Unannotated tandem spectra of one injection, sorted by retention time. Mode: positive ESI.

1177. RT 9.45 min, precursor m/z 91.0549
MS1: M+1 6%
{91.0548, 100}; {78.9419, 9}; {65.0395, 17}; {63.9156, 8}

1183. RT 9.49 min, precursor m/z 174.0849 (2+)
{174.0860, 8}; {156.0746, 29}; {130.0678, 100}; {129.1026, 12};
{127.0762, 38}; {121.5443, 8}; {121.5180, 20}; {121.5017, 13};
{121.4802, 14}; {111.0653, 13}; {101.0698, 53}; {98.0781, 15};
{77.7700, 18}; {77.7500, 11}

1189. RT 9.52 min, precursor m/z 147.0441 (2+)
{147.0446, 42}; {121.5431, 37}; {121.5208, 97}; {121.4978, 71};
{121.4796, 37}; {121.4690, 76}; {121.4524, 59}; {119.0493, 100};
{91.0548, 77}; {77.7788, 72}; {77.7726, 36}; {77.7672, 94};
{77.7466, 99}; {77.7235, 35}

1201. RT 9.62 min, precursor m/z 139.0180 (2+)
{121.5448, 64}; {121.5260, 85}; {121.5141, 92}; {121.4942, 82};
{121.4800, 77}; {121.4691, 63}; {121.4549, 87}; {121.4290, 37};
{77.7821, 92}; {77.7725, 100}; {77.7667, 58}; {77.7489, 85};
{77.7359, 93}; {77.7229, 36}

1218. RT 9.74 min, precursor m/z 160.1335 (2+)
{160.1332, 100}; {121.5379, 15}; {121.5253, 24}; {121.5144, 20};
{121.5013, 16}; {121.4750, 38}; {121.4562, 21}; {101.0605, 25};
{77.7792, 18}; {77.7731, 19}; {77.7673, 26}; {77.7465, 35};
{60.0816, 18}; {55.0551, 18}

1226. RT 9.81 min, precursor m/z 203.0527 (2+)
{203.0524, 23}; {129.1389, 100}; {121.5190, 9}; {121.4921, 5};
{121.4703, 6}; {112.1125, 63}; {84.0815, 35}; {77.7692, 8};
{77.7494, 4}; {77.7438, 4}; {77.7329, 4}; {72.0816, 4};
{70.0658, 8}; {58.0660, 8}

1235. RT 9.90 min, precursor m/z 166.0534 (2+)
{166.0536, 19}; {121.5415, 20}; {121.5206, 54}; {121.5021, 34};
{121.4761, 58}; {121.4511, 22}; {102.0552, 19}; {77.7812, 32};
{77.7705, 48}; {77.7475, 47}; {77.7349, 21}; {75.0270, 22};
{74.0244, 100}; {56.0502, 36}

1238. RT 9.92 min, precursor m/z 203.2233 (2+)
{203.2234, 16}; {129.1389, 100}; {121.5440, 5}; {121.5226, 13};
{121.5009, 9}; {121.4735, 10}; {121.4576, 5}; {112.1125, 61};
{84.0815, 38}; {77.7812, 7}; {77.7704, 12}; {77.7503, 5};
{77.7368, 8}; {58.0660, 6}

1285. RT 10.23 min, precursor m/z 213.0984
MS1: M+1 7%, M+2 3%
{213.0984, 100}; {123.0110, 2}; {94.0166, 1}; {90.0921, 2};
{72.0816, 2}; {59.0693, 2}; {58.0660, 2}; {54.0128, 1};
{54.0077, 1}; {53.9924, 2}

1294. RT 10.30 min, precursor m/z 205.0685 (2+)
{213.5061, 9}; {205.0683, 100}; {121.5439, 10}; {121.5237, 16};
{121.5038, 12}; {121.4753, 22}; {121.4511, 8}; {77.7826, 10};
{77.7780, 7}; {77.7726, 14}; {77.7671, 6}; {77.7630, 6};
{77.7482, 17}; {77.7349, 12}

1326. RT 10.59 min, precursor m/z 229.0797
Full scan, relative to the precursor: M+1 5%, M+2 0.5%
{229.0797, 100}; {212.7928, 10}; {161.1989, 4}; {89.8836, 3};
{54.0148, 5}

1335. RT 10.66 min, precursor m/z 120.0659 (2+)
{102.0553, 18}; {77.7839, 20}; {77.7737, 27}; {77.7682, 13};
{77.7631, 10}; {77.7496, 30}; {77.7365, 23}; {77.7280, 8};
{77.7237, 9}; {77.7145, 6}; {77.7086, 6}; {74.0608, 100};
{56.0504, 84}; {54.0131, 9}

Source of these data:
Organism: Homo sapiens
Acquired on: Thermo Q Exactive HF hybrid Orbitrap
Study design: Pancreatic cancer cells were treated with the glutamine antagonist DON or vehicle to test how broad glutamine antagonism affects metabolism. Lipidomics of treated cells examined changes in membrane lipids.
Material: cultured PDAC cells
Treatment: vehicle (PBS)
Sample: chromatography: HILIC; WatersTM CSH-C18 (2.1 x100 mm, 1.7 μm)
Data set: Targeting Pancreatic Cancer Metabolic Dependencies through Glutamine Antagonism (Lipidomics-human)
Accession: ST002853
